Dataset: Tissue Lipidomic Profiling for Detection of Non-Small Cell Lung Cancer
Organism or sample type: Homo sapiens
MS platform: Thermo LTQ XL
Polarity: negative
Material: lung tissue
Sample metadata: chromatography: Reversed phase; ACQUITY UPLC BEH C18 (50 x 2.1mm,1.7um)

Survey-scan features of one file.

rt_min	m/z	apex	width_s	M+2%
14.88	269.9603	2.8e5	5	-
14.88	174.8283	2.0e5	10	-
14.88	352.9536	2.0e5	5	56
14.88	355.9527	1.9e5	6	-
14.88	356.9512	1.7e5	6	-
14.88	768.7096	1.6e5	6	-
14.88	162.8382	1.5e5	6	-
14.88	360.9543	1.3e5	5	-
14.88	357.9530	1.2e5	14	-
14.88	373.1421	1.2e5	6	-
14.88	159.8929	1.2e5	37	-
14.88	176.8254	8.3e4	6	-
14.88	982.7863	8.1e4	6	-
14.90	244.0674	4.1e5	35	-
14.90	531.1743	3.9e5	6	-
14.90	139.0059	3.7e5	13	-
14.90	358.9522	3.3e5	6	-
14.90	305.9371	2.9e5	5	-
14.90	197.8074	2.6e5	5	-
14.90	299.9194	2.6e5	7	-
14.90	195.8103	2.1e5	3	-
14.90	307.9341	2.1e5	3	-
14.90	308.9844	2.0e5	9	-
14.90	481.1238	2.0e5	7	-
14.90	279.0894	1.8e5	7	-
14.90	160.8411	1.7e5	5	-
14.90	465.9742	1.7e5	5	-
14.90	518.9895	1.7e5	10	-
14.90	836.6969	1.6e5	5	-
14.90	199.8045	1.6e5	3	-
14.90	467.9714	1.4e5	3	-
14.90	198.9412	1.4e5	38	-
14.90	785.7018	1.3e5	6	-
14.90	429.9976	1.1e5	6	-
14.90	517.9900	1.1e5	6	-
14.90	512.9910	1.0e5	6	-
14.90	515.9898	1.0e5	6	-
14.90	724.9111	9.6e4	70	-
14.90	530.1783	8.9e4	7	-
14.90	271.9573	7.8e4	5	-
14.92	1039.7967	4.5e5	6	26
14.92	212.8493	1.7e5	5	-
14.92	134.8935	1.5e5	5	-
14.92	209.8494	1.5e5	5	-
14.92	206.8504	1.4e5	5	-
14.92	210.8486	1.4e5	5	-
14.92	736.6839	1.3e5	7	-
14.92	182.8608	1.1e5	5	-
14.92	353.2006	9.5e4	7	-
14.92	607.2651	8.7e4	8	-
14.92	337.2059	8.2e4	7	-
14.94	1013.7808	5.5e5	6	28
14.94	325.0780	2.4e5	11	-
14.94	987.7654	1.2e5	6	-
14.94	814.6705	1.2e5	5	-
14.94	423.3275	1.2e5	56	-
14.94	659.6361	1.0e5	6	-
14.96	439.0765	3.6e5	8	-
14.96	1016.8052	1.2e5	9	-
14.96	473.2830	9.0e4	11	-
14.98	723.4801	6.3e5	5	-
14.98	297.0474	5.6e5	6	-
14.98	241.0565	2.8e5	6	-
14.98	315.0757	2.3e5	6	-
14.98	894.5389	2.2e5	7	-
14.98	166.0396	2.0e5	6	-
14.98	814.5194	1.6e5	8	-
14.98	150.0081	1.1e5	6	-
14.98	390.8707	8.3e4	16	-
15.00	149.0086	1.1e6	6	-
15.00	224.0275	5.4e5	6	-
15.00	240.0585	3.5e5	6	-
15.00	314.0780	3.5e5	6	-
15.00	298.0470	1.1e5	5	-
15.00	985.5782	1.1e5	8	-
15.02	139.0059	3.1e5	7	-
15.02	966.7915	8.7e4	8	-
15.02	905.5601	8.2e4	9	-
15.02	1054.8080	7.8e4	6	-
15.04	173.0084	9.4e5	6	-
15.04	187.9412	4.8e5	15	-
15.04	681.3176	1.7e5	7	-
15.04	111.0075	1.4e5	13	-
15.06	176.8582	1.7e5	5	-
15.06	738.6991	9.4e4	6	-
15.08	370.1406	8.2e5	9	-
15.08	197.8074	3.4e5	5	-
15.08	269.9602	3.4e5	8	-
15.08	307.9340	2.7e5	8	-
15.08	465.9743	2.3e5	8	-
15.08	195.8104	2.3e5	9	-
15.08	199.8045	1.7e5	5	-
15.08	467.9712	1.7e5	9	-
15.08	356.9514	1.6e5	9	-
15.08	1013.8283	1.4e5	5	-
15.08	782.7242	8.9e4	6	-
15.08	407.1692	8.7e4	23	-
15.08	271.9574	7.6e4	7	-
15.10	168.8354	7.7e5	8	-
15.10	305.9370	3.0e5	9	-
15.10	1131.8464	2.9e5	6	-
15.10	162.8382	2.2e5	9	-
15.10	750.6993	1.4e5	6	-
15.10	513.0608	1.3e5	8	-
15.10	719.2029	1.2e5	9	-
15.10	415.1100	8.0e4	9	-
15.12	456.1059	7.4e5	8	-
15.12	172.8293	7.0e5	8	42
15.12	248.9605	4.2e5	7	-
15.12	341.1265	2.0e5	8	-
15.12	707.1844	1.4e5	9	-
15.12	354.9516	1.3e5	8	-
15.12	477.0847	1.2e5	9	-
15.12	262.7691	1.1e5	6	-
15.12	195.9970	1.1e5	8	-
15.12	501.0924	1.1e5	7	-
15.14	358.9522	2.7e5	9	-
15.14	160.8411	2.1e5	9	-
15.14	426.1258	1.9e5	9	-
15.14	352.9537	1.6e5	10	-
15.14	146.9649	1.1e5	5	-
15.14	176.8254	1.1e5	7	-
15.16	165.0400	7.7e5	6	-
15.16	313.0789	7.0e5	6	-
15.16	149.0086	4.8e5	6	-
15.16	224.0272	2.8e5	6	-
15.16	355.9526	1.8e5	9	-
15.16	225.0250	1.5e5	7	-
15.16	240.0586	1.5e5	6	-
15.16	517.9905	1.1e5	16	-
15.18	239.0596	1.0e6	6	-
15.18	174.8602	2.7e5	10	-
15.18	177.8593	2.4e5	9	-
15.18	516.9886	1.9e5	23	-
15.18	515.9899	1.6e5	17	-
15.18	314.0783	1.5e5	6	-
15.18	179.8595	1.3e5	12	-
15.18	182.8561	1.2e5	9	-
15.18	315.0757	9.8e4	6	-
15.18	214.8511	9.1e4	9	-
15.19	129.0182	2.6e5	12	-
15.19	275.9943	2.4e5	9	-
15.19	724.4879	1.8e5	7	-
15.19	111.0075	1.4e5	7	-
15.19	1115.8500	1.1e5	5	-
15.19	653.2840	8.6e4	6	-
15.19	307.0672	7.7e4	14	-
15.21	173.0084	8.9e5	8	-
15.21	231.9315	7.1e5	12	-
15.21	339.2003	3.1e5	10	-
15.21	439.0764	3.0e5	7	-
15.21	325.1846	2.9e5	9	-
15.21	325.0780	2.7e5	7	-
15.21	895.5454	1.6e5	7	-
15.21	309.1746	1.5e5	9	-
15.21	311.1691	1.5e5	8	-
15.21	816.0285	1.1e5	6	-
15.21	436.0320	1.0e5	8	-
15.21	907.0685	1.0e5	7	-
15.21	232.9311	9.3e4	10	-
15.21	986.5854	9.0e4	7	-
15.23	265.1481	4.0e5	10	-
15.23	367.2646	2.2e5	62	-
15.23	681.3174	2.1e5	7	-
15.23	667.3018	1.6e5	8	-
15.23	421.2272	1.3e5	9	-
15.23	607.2654	1.3e5	8	-
15.23	752.7152	1.1e5	6	-
15.23	1066.6044	1.1e5	7	-
15.23	265.0568	1.0e5	8	-
15.25	531.1742	5.2e5	20	-
15.25	139.0059	3.7e5	16	-
15.25	180.8588	3.5e5	10	-
15.25	178.8584	2.5e5	10	-
15.25	212.8492	2.2e5	9	-
15.25	279.0895	2.0e5	39	-
15.25	202.9392	1.5e5	22	-
15.25	1041.8131	1.2e5	5	-
15.25	211.8498	8.9e4	7	-
15.25	163.0141	8.3e4	19	-
15.27	197.8074	3.6e5	5	-
15.27	305.9370	3.0e5	7	-
15.27	195.8104	2.5e5	5	-
15.27	160.8410	2.4e5	6	-
15.27	307.9340	1.9e5	6	-
15.27	503.9484	1.3e5	5	-
15.27	501.9516	1.2e5	6	-
15.27	796.7414	1.2e5	7	-
15.27	134.8639	1.1e5	6	-
15.27	271.9573	1.1e5	5	-
15.27	164.8352	8.8e4	14	-
15.27	208.8483	8.4e4	19	-
15.29	172.8293	6.8e5	19	-
15.29	269.9602	2.1e5	28	-
15.29	176.8253	1.2e5	17	-
15.31	314.0784	1.2e5	6	-
15.31	262.7691	9.0e4	19	-
15.35	1133.8623	3.0e5	6	26
15.35	195.0245	1.6e5	5	-
15.35	154.9728	1.4e5	6	-
